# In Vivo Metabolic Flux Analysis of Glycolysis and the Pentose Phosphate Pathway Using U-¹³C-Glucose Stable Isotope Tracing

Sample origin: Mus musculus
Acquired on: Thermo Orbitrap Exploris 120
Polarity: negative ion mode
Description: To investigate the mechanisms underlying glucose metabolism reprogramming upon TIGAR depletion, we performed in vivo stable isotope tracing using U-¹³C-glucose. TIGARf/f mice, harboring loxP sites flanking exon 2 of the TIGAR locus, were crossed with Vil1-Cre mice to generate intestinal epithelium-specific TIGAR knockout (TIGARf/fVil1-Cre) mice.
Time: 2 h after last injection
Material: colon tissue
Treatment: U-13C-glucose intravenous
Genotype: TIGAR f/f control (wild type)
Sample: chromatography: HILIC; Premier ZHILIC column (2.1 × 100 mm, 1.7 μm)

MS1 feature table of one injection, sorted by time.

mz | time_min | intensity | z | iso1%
281.4479 | 6.14 | 4.7e5 | 2 | 45
592.0881 | 6.14 | 4.1e5 | - | -
826.8898 | 6.14 | 3.5e5 | - | -
593.0915 | 6.14 | 3.2e5 | - | -
500.9500 | 6.14 | 3.0e5 | - | -
817.4060 | 6.14 | 2.4e5 | 2 | 139
534.4475 | 6.14 | 1.3e6 | 2 | 50
533.9481 | 6.14 | 9.8e5 | - | -
622.9270 | 6.14 | 7.0e5 | - | -
689.0546 | 6.14 | 6.7e5 | - | -
591.0849 | 6.14 | 5.4e5 | - | -
816.4045 | 6.14 | 4.9e5 | 2 | 73
466.0021 | 6.14 | 3.6e5 | - | -
792.9418 | 6.14 | 2.8e5 | - | -
815.9053 | 6.14 | 2.6e5 | - | -
244.9524 | 6.14 | 2.5e5 | - | -
135.0299 | 6.14 | 2.3e5 | - | -
192.0231 | 6.15 | 2.0e6 | 1 | 8
482.9394 | 6.15 | 1.4e6 | - | -
134.0176 | 6.15 | 1.3e6 | - | -
264.4740 | 6.15 | 1.3e6 | - | -
605.9137 | 6.15 | 1.2e6 | 1 | 28
89.0244 | 6.15 | 1.2e6 | - | -
402.9949 | 6.15 | 9.8e5 | 1 | 16
284.9109 | 6.15 | 9.3e5 | - | -
114.9493 | 6.15 | 9.1e5 | - | -
165.0404 | 6.15 | 8.7e5 | - | -
159.9392 | 6.15 | 6.5e5 | - | -
564.9110 | 6.15 | 6.5e5 | - | -
112.0121 | 6.15 | 6.4e5 | - | -
166.9751 | 6.15 | 6.0e5 | - | -
306.0766 | 6.15 | 5.0e5 | 1 | 14
590.9891 | 6.15 | 4.4e5 | - | -
426.8537 | 6.15 | 4.3e5 | - | -
547.9446 | 6.15 | 4.1e5 | 2 | 36
625.9352 | 6.15 | 3.9e5 | - | -
801.4358 | 6.15 | 3.9e5 | 2 | 49
408.0114 | 6.15 | 3.6e5 | - | -
265.9836 | 6.15 | 3.3e5 | - | -
85.0295 | 6.15 | 3.2e5 | - | -
262.9630 | 6.15 | 3.2e5 | - | -
1012.9834 | 6.15 | 3.2e5 | - | -
346.0558 | 6.15 | 3.0e5 | - | -
128.0353 | 6.15 | 2.8e5 | - | -
783.4597 | 6.15 | 2.7e5 | 2 | 110
265.4818 | 6.15 | 2.6e5 | - | -
278.8717 | 6.15 | 2.4e5 | - | -
156.9446 | 6.15 | 2.4e5 | - | -
115.0037 | 6.15 | 2.3e6 | - | -
410.9139 | 6.15 | 2.1e6 | 1 | 18
565.9553 | 6.15 | 1.7e6 | 1 | 20
280.4504 | 6.15 | 1.5e6 | - | -
265.1479 | 6.15 | 1.4e6 | 1 | 12
427.8514 | 6.15 | 1.0e6 | - | -
781.4557 | 6.15 | 1.0e6 | 2 | 88
481.9419 | 6.15 | 9.7e5 | - | -
621.9293 | 6.15 | 9.3e5 | - | -
99.9257 | 6.15 | 7.0e5 | - | -
203.0231 | 6.15 | 6.7e5 | - | -
1034.9531 | 6.15 | 6.6e5 | 1 | 47
201.0709 | 6.15 | 5.7e5 | - | -
535.9469 | 6.15 | 4.8e5 | 1 | 41
129.0194 | 6.15 | 4.7e5 | - | -
519.4810 | 6.15 | 4.1e5 | 2 | 75
529.9546 | 6.15 | 3.4e5 | - | -
524.9616 | 6.15 | 3.2e5 | 2 | 40
113.0155 | 6.15 | 3.0e5 | - | -
441.2031 | 6.15 | 2.9e5 | 1 | 26
126.4981 | 6.15 | 2.8e5 | - | -
231.1350 | 6.15 | 2.6e5 | - | -
429.0321 | 6.15 | 2.5e5 | - | -
178.0721 | 6.15 | 2.5e5 | - | -
217.0030 | 6.16 | 2.3e6 | 1 | 6
545.4320 | 6.16 | 1.9e6 | 2 | 60
798.9304 | 6.16 | 1.1e6 | 2 | 86
178.8843 | 6.16 | 1.1e6 | - | -
173.0091 | 6.16 | 6.2e5 | 1 | 18
179.0561 | 6.16 | 5.0e5 | - | -
569.8923 | 6.16 | 4.7e5 | - | -
293.1795 | 6.16 | 4.3e5 | - | -
827.8900 | 6.16 | 3.9e5 | 1 | 81
483.9361 | 6.16 | 3.8e5 | - | -
147.0299 | 6.16 | 3.8e5 | - | -
325.1843 | 6.16 | 2.7e5 | - | -
792.4415 | 6.16 | 2.6e5 | - | -
339.1998 | 6.16 | 2.5e5 | - | -
202.0788 | 6.16 | 1.6e6 | 1 | 18
544.9329 | 6.16 | 1.2e6 | - | -
203.0866 | 6.16 | 1.0e6 | - | -
193.0264 | 6.16 | 7.4e5 | - | -
809.9153 | 6.16 | 6.4e5 | 2 | 70
87.0087 | 6.16 | 6.2e5 | - | -
603.9565 | 6.16 | 4.9e5 | - | -
607.9245 | 6.16 | 4.3e5 | 1 | 44
529.9642 | 6.16 | 4.2e5 | 2 | 44
591.9923 | 6.16 | 3.4e5 | - | -
800.9345 | 6.16 | 3.3e5 | 1 | 56
592.9958 | 6.16 | 3.1e5 | 1 | 33
565.9010 | 6.16 | 2.6e5 | - | -
563.9046 | 6.17 | 1.6e6 | - | -
202.0263 | 6.17 | 5.3e5 | - | -
623.9241 | 6.17 | 3.4e5 | - | -
793.4418 | 6.17 | 2.4e5 | 2 | 71
798.4312 | 6.17 | 5.2e5 | - | -
811.4172 | 6.17 | 3.0e5 | 2 | 77
168.9893 | 6.18 | 6.2e5 | - | -
827.3896 | 6.18 | 4.6e5 | 1 | 56
194.9005 | 6.18 | 2.6e5 | - | -
89.0244 | 6.18 | 1.0e6 | - | -
562.4073 | 6.19 | 5.6e5 | - | -
304.9790 | 6.19 | 4.0e5 | - | -
178.8843 | 6.20 | 5.8e5 | - | -
218.9422 | 6.20 | 2.4e5 | - | -
519.0522 | 6.20 | 2.4e5 | - | -
191.0197 | 6.22 | 1.7e6 | - | -
192.9114 | 6.22 | 6.2e5 | - | -
214.8593 | 6.22 | 1.9e6 | - | -
241.0595 | 6.22 | 8.3e5 | - | -
168.9893 | 6.22 | 5.9e5 | - | -
176.8953 | 6.23 | 5.3e5 | - | -
89.0244 | 6.23 | 8.2e5 | - | -
111.0088 | 6.23 | 5.1e5 | - | -
275.0885 | 6.23 | 2.4e5 | 1 | 31
136.8917 | 6.23 | 7.1e5 | - | -
135.8948 | 6.24 | 2.9e5 | 1 | 8
134.8947 | 6.25 | 2.4e6 | - | -
192.9114 | 6.25 | 7.0e5 | - | -
114.9341 | 6.25 | 5.9e5 | - | -
118.9269 | 6.25 | 3.5e5 | - | -
199.8510 | 6.25 | 8.7e5 | - | -
176.8953 | 6.25 | 5.8e5 | - | -
284.9110 | 6.25 | 3.7e5 | 1 | 13
272.8832 | 6.26 | 8.0e5 | - | -
184.9857 | 6.26 | 7.2e5 | - | -
187.9957 | 6.26 | 2.3e5 | - | -
289.0678 | 6.28 | 3.2e5 | 1 | 14
271.0572 | 6.29 | 1.1e6 | 1 | 11
388.9930 | 6.29 | 7.8e5 | 1 | 11
78.9590 | 6.29 | 8.0e5 | - | -
136.8917 | 6.29 | 7.2e5 | - | -
112.0516 | 6.30 | 9.9e5 | - | -
118.9269 | 6.30 | 3.4e5 | - | -
89.0244 | 6.31 | 8.9e5 | - | -
78.9590 | 6.31 | 7.0e5 | - | -
112.0517 | 6.31 | 1.0e6 | - | -
402.0109 | 6.32 | 1.3e6 | 1 | 11
191.0200 | 6.32 | 8.6e5 | - | -
168.9893 | 6.32 | 5.7e5 | - | -
236.9528 | 6.32 | 4.6e5 | - | -
340.7960 | 6.32 | 3.0e5 | - | -
195.9058 | 6.33 | 1.9e6 | - | -
114.9341 | 6.33 | 6.4e5 | - | -
338.9887 | 6.33 | 5.8e5 | - | -
99.9257 | 6.33 | 3.7e5 | - | -
141.0169 | 6.33 | 3.7e5 | - | -
117.9287 | 6.33 | 1.5e6 | - | -
236.9712 | 6.34 | 1.8e6 | - | -
176.8953 | 6.34 | 6.2e5 | - | -
238.8701 | 6.34 | 3.6e5 | - | -
196.8948 | 6.34 | 3.3e5 | - | -
190.9860 | 6.34 | 3.4e5 | - | -
135.8948 | 6.34 | 2.6e5 | - | -
237.8712 | 6.35 | 3.2e5 | - | -
192.9114 | 6.36 | 6.5e5 | - | -
370.9227 | 6.36 | 2.5e5 | - | -
240.8707 | 6.36 | 5.1e5 | - | -
141.0169 | 6.36 | 3.5e5 | 1 | 7
192.0231 | 6.36 | 3.4e5 | - | -
112.0517 | 6.36 | 9.8e5 | - | -
176.8953 | 6.37 | 5.3e5 | - | -
234.8722 | 6.37 | 3.3e5 | - | -
395.0878 | 6.38 | 7.1e5 | 1 | 19
196.8948 | 6.38 | 3.9e5 | - | -
742.0683 | 6.39 | 2.3e6 | 1 | 28
111.0088 | 6.39 | 1.2e6 | - | -
620.0201 | 6.39 | 8.0e5 | 1 | 20
168.9893 | 6.39 | 5.8e5 | - | -
112.0121 | 6.39 | 3.1e5 | - | -
192.0231 | 6.40 | 9.3e5 | - | -
111.0088 | 6.41 | 1.7e6 | - | -
176.8953 | 6.41 | 4.8e5 | - | -
173.0091 | 6.41 | 3.0e5 | - | -
78.9590 | 6.41 | 9.7e5 | - | -
196.8948 | 6.42 | 6.5e5 | - | -
112.0121 | 6.42 | 4.6e5 | - | -
111.0088 | 6.42 | 2.3e6 | - | -
192.0231 | 6.42 | 1.3e6 | - | -
199.8510 | 6.42 | 9.9e5 | - | -
402.9949 | 6.42 | 9.3e5 | 1 | 15
538.8810 | 6.42 | 7.5e5 | - | -
184.9547 | 6.42 | 6.5e5 | 1 | 20
193.0264 | 6.42 | 6.3e5 | - | -
427.8514 | 6.42 | 5.0e5 | - | -
218.8580 | 6.42 | 3.6e5 | - | -
564.9518 | 6.43 | 1.1e6 | 1 | 28
598.9021 | 6.43 | 7.8e5 | - | -
269.4357 | 6.43 | 7.4e5 | 1 | 8
599.8997 | 6.43 | 6.7e5 | 1 | 41
251.9617 | 6.43 | 5.4e5 | 2 | 17
392.9033 | 6.43 | 3.3e5 | 1 | 41
215.8595 | 6.43 | 3.0e5 | - | -
458.9147 | 6.43 | 2.4e5 | - | -
539.3800 | 6.43 | 2.4e5 | - | -
111.0200 | 6.44 | 1.4e6 | 1 | 11
459.9123 | 6.44 | 4.2e5 | - | -
140.9649 | 6.44 | 3.4e5 | - | -
268.9368 | 6.44 | 3.3e5 | - | -
200.8512 | 6.44 | 2.5e5 | - | -
133.0143 | 6.45 | 5.3e5 | - | -
96.9696 | 6.45 | 3.6e5 | - | -
540.8822 | 6.45 | 3.3e5 | - | -
218.8519 | 6.45 | 1.2e6 | - | -
316.7791 | 6.45 | 8.3e5 | 1 | 35
214.8594 | 6.46 | 2.3e6 | - | -
202.9496 | 6.46 | 2.4e5 | - | -
294.8311 | 6.47 | 1.8e6 | 1 | 32
199.8510 | 6.47 | 1.0e6 | - | -
89.0244 | 6.47 | 7.9e5 | - | -
452.9297 | 6.47 | 6.2e5 | 1 | 18
707.0162 | 6.47 | 2.9e5 | - | -
408.9241 | 6.47 | 2.5e5 | 2 | 28
133.0143 | 6.48 | 4.9e5 | - | -
273.0381 | 6.48 | 3.3e5 | - | -
374.9863 | 6.48 | 3.0e5 | - | -
469.9429 | 6.48 | 2.7e5 | - | -
117.9287 | 6.48 | 1.3e6 | - | -
409.9218 | 6.48 | 2.6e5 | - | -
114.9341 | 6.49 | 6.2e5 | - | -
196.8948 | 6.49 | 5.9e5 | - | -
176.8953 | 6.49 | 5.0e5 | - | -
117.9287 | 6.50 | 1.4e6 | - | -
118.9269 | 6.50 | 3.4e5 | - | -
136.8917 | 6.50 | 6.6e5 | - | -
370.9228 | 6.50 | 2.3e5 | - | -
196.8948 | 6.51 | 1.3e6 | - | -
192.9114 | 6.51 | 6.0e5 | - | -
96.9696 | 6.51 | 4.0e5 | - | -
238.9688 | 6.51 | 2.9e5 | - | -
112.0517 | 6.51 | 1.1e6 | - | -
176.8953 | 6.51 | 5.6e5 | - | -
134.0472 | 6.51 | 5.3e5 | - | -
141.0169 | 6.51 | 3.5e5 | - | -
168.9893 | 6.52 | 5.9e5 | - | -
325.5196 | 6.53 | 1.2e6 | 2 | 24
652.0464 | 6.53 | 1.1e6 | 1 | 23
199.8510 | 6.53 | 8.7e5 | - | -
197.8950 | 6.53 | 3.2e5 | - | -
214.8593 | 6.54 | 1.8e6 | - | -
266.9004 | 6.54 | 1.0e6 | 1 | 9
178.8843 | 6.54 | 6.8e5 | - | -
192.9114 | 6.54 | 5.5e5 | - | -
497.9368 | 6.54 | 4.5e5 | - | -
166.9751 | 6.54 | 4.3e5 | - | -
269.9104 | 6.54 | 4.1e5 | 1 | 12
442.0171 | 6.54 | 1.8e6 | 1 | 17
117.9287 | 6.54 | 1.2e6 | - | -
498.9343 | 6.54 | 6.8e5 | 1 | 7
134.0472 | 6.55 | 4.7e5 | - | -
99.9257 | 6.55 | 3.2e5 | - | -
118.9269 | 6.55 | 2.9e5 | - | -
176.8953 | 6.55 | 4.8e5 | - | -
168.9893 | 6.57 | 5.8e5 | - | -
133.0143 | 6.58 | 6.2e5 | - | -
128.0353 | 6.58 | 4.0e5 | - | -
784.0033 | 6.58 | 2.4e5 | - | -
696.0228 | 6.59 | 3.4e5 | 2 | 109
785.0019 | 6.59 | 2.8e5 | 1 | 55
89.0244 | 6.60 | 8.4e5 | - | -
113.0155 | 6.60 | 3.5e5 | - | -
334.0316 | 6.60 | 2.6e5 | 1 | 16
74.1187 | 6.60 | 2.4e5 | - | -
89.0244 | 6.61 | 8.8e5 | - | -
173.0091 | 6.61 | 8.0e5 | 1 | 20
117.9287 | 6.61 | 7.3e5 | - | -
194.0298 | 6.61 | 4.4e5 | - | -
363.9916 | 6.61 | 3.7e5 | - | -
74.2296 | 6.61 | 2.6e5 | - | -
362.9940 | 6.61 | 1.8e6 | 1 | 12
112.0121 | 6.61 | 1.2e6 | - | -
133.0143 | 6.61 | 9.1e5 | - | -
134.8950 | 6.61 | 8.3e5 | - | -
668.5637 | 6.61 | 8.2e5 | 1 | 56
667.5640 | 6.61 | 6.6e5 | - | -
87.0087 | 6.61 | 6.2e5 | 1 | 14
334.0260 | 6.62 | 1.0e6 | 2 | 31
361.9962 | 6.62 | 9.4e5 | - | -
711.0699 | 6.62 | 8.4e5 | 1 | 49
403.9861 | 6.62 | 5.7e5 | 1 | 21
338.0487 | 6.62 | 4.4e5 | 1 | 16
129.0194 | 6.62 | 4.2e5 | - | -
74.1187 | 6.62 | 2.5e5 | - | -
272.0888 | 6.62 | 1.2e6 | 1 | 20
306.0766 | 6.62 | 7.7e5 | 1 | 20
196.8948 | 6.62 | 7.4e5 | - | -
128.0353 | 6.62 | 7.0e5 | 1 | 15
168.9894 | 6.62 | 6.4e5 | - | -
286.0504 | 6.62 | 4.2e5 | 1 | 25
159.9392 | 6.62 | 4.2e5 | 1 | 13
633.1271 | 6.62 | 3.9e5 | 1 | 36
615.1596 | 6.62 | 3.8e5 | 1 | 36
203.0496 | 6.62 | 3.4e5 | - | -
323.9752 | 6.62 | 3.4e5 | - | -
254.0783 | 6.62 | 2.5e5 | - | -
538.0217 | 6.62 | 2.3e5 | 1 | 18
114.9493 | 6.63 | 5.4e5 | - | -
85.0295 | 6.63 | 3.3e5 | - | -
671.0574 | 6.63 | 3.3e5 | 1 | 47
582.0371 | 6.64 | 1.9e6 | 1 | 59
580.0305 | 6.64 | 1.6e6 | - | -
581.0337 | 6.64 | 1.5e6 | - | -
584.0438 | 6.64 | 9.0e5 | - | -
184.9547 | 6.64 | 2.9e5 | - | -
99.9257 | 6.64 | 2.6e5 | - | -
585.0471 | 6.64 | 1.7e6 | 1 | 23
402.9949 | 6.64 | 1.1e6 | 1 | 15
176.8952 | 6.66 | 5.3e5 | - | -
195.9058 | 6.69 | 1.8e6 | 1 | 12
89.0244 | 6.69 | 8.0e5 | - | -
191.9838 | 6.70 | 8.4e5 | - | -
176.8953 | 6.70 | 5.6e5 | - | -
99.9257 | 6.70 | 3.9e5 | - | -
136.8920 | 6.71 | 6.1e5 | - | -
201.0255 | 6.71 | 9.0e5 | - | -
89.0244 | 6.71 | 7.7e5 | - | -
196.9026 | 6.71 | 3.3e5 | - | -
195.9058 | 6.74 | 1.9e6 | - | -
199.8510 | 6.74 | 6.7e5 | - | -
192.9114 | 6.74 | 6.6e5 | - | -
99.9257 | 6.74 | 3.8e5 | - | -
89.0244 | 6.75 | 7.7e5 | - | -
136.8917 | 6.75 | 7.9e5 | - | -
141.0169 | 6.75 | 4.9e5 | - | -
118.9269 | 6.75 | 4.2e5 | - | -
179.0561 | 6.75 | 3.0e5 | - | -
176.8953 | 6.76 | 5.4e5 | - | -
134.0472 | 6.76 | 3.8e5 | - | -
88.0404 | 6.76 | 2.4e5 | - | -
190.9860 | 6.78 | 3.4e5 | - | -
236.9712 | 6.78 | 2.0e6 | - | -
168.9895 | 6.78 | 5.7e5 | 1 | 4
99.9257 | 6.78 | 3.6e5 | - | -
136.8917 | 6.79 | 7.9e5 | - | -
168.9893 | 6.79 | 5.8e5 | 1 | 4
114.9341 | 6.80 | 7.8e5 | - | -
141.0169 | 6.80 | 5.3e5 | 1 | 8
190.9860 | 6.81 | 3.7e5 | 1 | 7
201.0255 | 6.82 | 9.0e5 | - | -
411.9355 | 6.82 | 3.2e5 | - | -
117.9287 | 6.82 | 1.7e6 | - | -
136.8917 | 6.82 | 8.5e5 | - | -
134.0472 | 6.82 | 3.7e5 | - | -
176.8953 | 6.83 | 5.2e5 | - | -
118.9269 | 6.83 | 4.4e5 | - | -
238.9688 | 6.83 | 3.3e5 | - | -
191.9838 | 6.85 | 9.6e5 | - | -
112.0516 | 6.85 | 9.2e5 | - | -
135.8948 | 6.85 | 3.0e5 | - | -
141.0169 | 6.85 | 5.2e5 | - | -
89.0244 | 6.87 | 7.6e5 | - | -
112.0517 | 6.87 | 8.0e5 | - | -
236.9768 | 6.87 | 5.3e5 | - | -
199.8510 | 6.87 | 6.6e5 | - | -
179.0561 | 6.89 | 2.8e5 | - | -
190.9860 | 6.90 | 3.8e5 | - | -
168.9894 | 6.90 | 5.8e5 | - | -
192.9114 | 6.92 | 5.8e5 | - | -
89.0244 | 6.92 | 7.9e5 | - | -
201.0255 | 6.93 | 8.3e5 | - | -
176.8953 | 6.93 | 5.7e5 | - | -
99.9257 | 6.93 | 3.9e5 | - | -
117.9287 | 6.94 | 1.7e6 | - | -
112.0516 | 6.94 | 8.8e5 | - | -
199.8510 | 6.94 | 6.6e5 | - | -
141.0169 | 6.94 | 6.2e5 | - | -
168.9894 | 6.94 | 6.1e5 | - | -
173.1044 | 6.95 | 3.7e5 | - | -
114.9341 | 6.95 | 7.4e5 | - | -
168.9893 | 6.95 | 5.9e5 | - | -
192.9114 | 6.96 | 5.9e5 | - | -
176.8953 | 6.96 | 5.5e5 | - | -
236.9712 | 6.96 | 2.1e6 | - | -
191.9838 | 6.98 | 8.9e5 | - | -
136.8920 | 6.98 | 6.8e5 | - | -
195.9058 | 6.99 | 1.5e6 | - | -
134.0472 | 6.99 | 3.3e5 | - | -
168.9893 | 6.99 | 5.8e5 | - | -
112.0517 | 7.00 | 9.2e5 | - | -
136.8917 | 7.00 | 8.1e5 | - | -
192.9114 | 7.00 | 5.6e5 | - | -
114.9493 | 7.00 | 2.6e5 | - | -
78.9590 | 7.01 | 2.6e5 | - | -
191.9838 | 7.02 | 8.8e5 | - | -
117.9287 | 7.03 | 1.6e6 | - | -
99.9257 | 7.03 | 3.8e5 | - | -
78.9590 | 7.04 | 2.6e5 | - | -
168.9894 | 7.05 | 5.9e5 | - | -
176.8953 | 7.05 | 5.0e5 | - | -
134.0472 | 7.05 | 3.7e5 | - | -
481.9772 | 7.05 | 3.2e5 | - | -
201.0255 | 7.06 | 9.2e5 | - | -
